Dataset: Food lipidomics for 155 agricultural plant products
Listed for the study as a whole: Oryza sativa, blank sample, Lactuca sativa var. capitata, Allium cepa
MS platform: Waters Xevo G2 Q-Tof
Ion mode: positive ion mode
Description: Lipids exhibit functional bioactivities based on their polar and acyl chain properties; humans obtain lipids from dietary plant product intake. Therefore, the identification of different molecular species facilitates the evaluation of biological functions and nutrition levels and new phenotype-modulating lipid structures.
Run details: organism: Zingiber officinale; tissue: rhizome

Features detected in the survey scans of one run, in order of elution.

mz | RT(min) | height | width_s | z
1152.853 | 7.27 | 1.1e3 | 7 | -
1217.958 | 7.27 | 6.7e2 | 2 | -
1024.835 | 7.27 | 5.6e2 | 4 | -
1338.005 | 7.27 | 5.2e2 | 1 | -
1188.894 | 7.27 | 4.9e2 | 2 | -
1164.878 | 7.27 | 4.9e2 | 2 | 1
760.588 | 7.27 | 4.5e2 | 5 | -
737.674 | 7.28 | 9.1e2 | 1 | -
1178.883 | 7.28 | 6.9e2 | 2 | -
786.582 | 7.28 | 5.9e2 | 2 | -
983.719 | 7.28 | 4.6e2 | 5 | -
1451.967 | 7.28 | 4.3e2 | 4 | -
980.735 | 7.28 | 3.8e2 | 3 | -
1188.931 | 7.28 | 3.4e2 | 3 | -
1199.911 | 7.28 | 1.3e3 | 3 | 1
909.708 | 7.28 | 5.0e2 | 2 | -
1232.929 | 7.28 | 4.8e2 | 2 | -
151.125 | 7.28 | 3.9e2 | 3 | -
982.294 | 7.28 | 3.6e2 | 2 | -
1094.850 | 7.29 | 1.8e3 | 17 | -
782.561 | 7.29 | 1.0e3 | 3 | -
1153.873 | 7.29 | 1.0e3 | 4 | -
981.715 | 7.29 | 5.3e2 | 2 | -
171.149 | 7.29 | 4.6e2 | 4 | -
901.728 | 7.29 | 4.3e2 | 3 | -
1282.963 | 7.29 | 3.7e2 | 2 | -
840.710 | 7.29 | 9.6e2 | 2 | 1
167.036 | 7.29 | 5.2e2 | 2 | -
1184.864 | 7.29 | 3.6e2 | 3 | -
1140.845 | 7.30 | 7.3e2 | 1 | -
752.681 | 7.30 | 4.7e2 | 3 | -
980.690 | 7.30 | 3.7e2 | 7 | -
1064.865 | 7.30 | 3.4e2 | 1 | -
1471.044 | 7.30 | 7.3e2 | 3 | -
1182.923 | 7.30 | 5.6e2 | 2 | -
1107.869 | 7.30 | 5.3e2 | 2 | -
142.123 | 7.30 | 4.0e2 | 2 | -
1128.882 | 7.30 | 1.7e3 | 2 | -
715.503 | 7.30 | 7.8e2 | 3 | -
980.280 | 7.30 | 6.2e2 | 3 | 1
1171.915 | 7.30 | 6.1e2 | 2 | -
1142.858 | 7.30 | 5.1e2 | 1 | -
909.698 | 7.30 | 4.9e2 | 3 | -
1080.825 | 7.30 | 4.4e2 | 2 | -
1168.888 | 7.30 | 4.2e2 | 2 | -
183.147 | 7.30 | 3.5e2 | 3 | -
1152.874 | 7.31 | 1.1e3 | 2 | -
1093.859 | 7.31 | 7.7e2 | 3 | -
910.697 | 7.31 | 5.4e2 | 4 | -
692.524 | 7.31 | 4.6e2 | 3 | -
1197.929 | 7.31 | 3.4e2 | 2 | -
710.645 | 7.31 | 1.5e3 | 3 | 1
1093.819 | 7.31 | 8.0e2 | 1 | -
708.628 | 7.31 | 7.5e2 | 3 | -
983.289 | 7.31 | 4.0e2 | 2 | -
279.158 | 7.31 | 3.6e2 | 2 | -
1095.855 | 7.32 | 1.1e3 | 5 | -
188.958 | 7.32 | 9.0e2 | 11 | -
1187.915 | 7.32 | 8.0e2 | 7 | -
170.127 | 7.32 | 6.9e2 | 2 | -
1140.869 | 7.32 | 6.2e2 | 3 | -
1467.996 | 7.32 | 5.8e2 | 4 | -
1152.832 | 7.32 | 4.2e2 | 2 | -
427.377 | 7.32 | 3.8e2 | 10 | -
784.577 | 7.32 | 3.6e2 | 2 | -
391.284 | 7.32 | 1.3e3 | 16 | -
1106.853 | 7.32 | 1.3e3 | 11 | -
1188.949 | 7.32 | 6.5e2 | 3 | -
726.674 | 7.32 | 4.6e2 | 2 | -
1284.985 | 7.32 | 4.0e2 | 1 | -
698.480 | 7.32 | 3.5e2 | 1 | -
1138.872 | 7.33 | 1.7e3 | 5 | -
575.509 | 7.33 | 7.8e2 | 2 | -
1201.908 | 7.33 | 7.6e2 | 2 | -
724.687 | 7.33 | 6.8e2 | 4 | -
1134.867 | 7.33 | 5.7e2 | 2 | 1
1111.860 | 7.33 | 5.4e2 | 8 | -
1143.917 | 7.33 | 3.3e2 | 2 | -
1133.898 | 7.33 | 5.7e2 | 2 | -
1189.939 | 7.33 | 5.3e2 | 4 | -
1167.897 | 7.33 | 4.8e2 | 2 | -
1199.939 | 7.33 | 4.6e2 | 4 | -
1157.917 | 7.33 | 4.4e2 | 1 | 1
188.961 | 7.34 | 8.6e2 | 3 | -
1164.860 | 7.34 | 5.8e2 | 4 | 1
1120.881 | 7.34 | 5.2e2 | 4 | 1
1155.910 | 7.34 | 1.3e3 | 5 | -
1142.891 | 7.34 | 9.8e2 | 3 | -
1107.856 | 7.34 | 9.4e2 | 10 | -
691.510 | 7.34 | 8.8e2 | 5 | 1
712.651 | 7.34 | 7.9e2 | 2 | -
898.741 | 7.34 | 7.5e2 | 5 | -
709.633 | 7.34 | 5.0e2 | 3 | -
1081.844 | 7.34 | 5.0e2 | 4 | -
1281.968 | 7.34 | 4.4e2 | 5 | -
1054.874 | 7.35 | 7.5e2 | 6 | -
724.673 | 7.35 | 7.2e2 | 2 | -
1420.057 | 7.35 | 6.6e2 | 4 | -
1336.003 | 7.35 | 5.0e2 | 5 | -
1254.968 | 7.35 | 4.7e2 | 6 | -
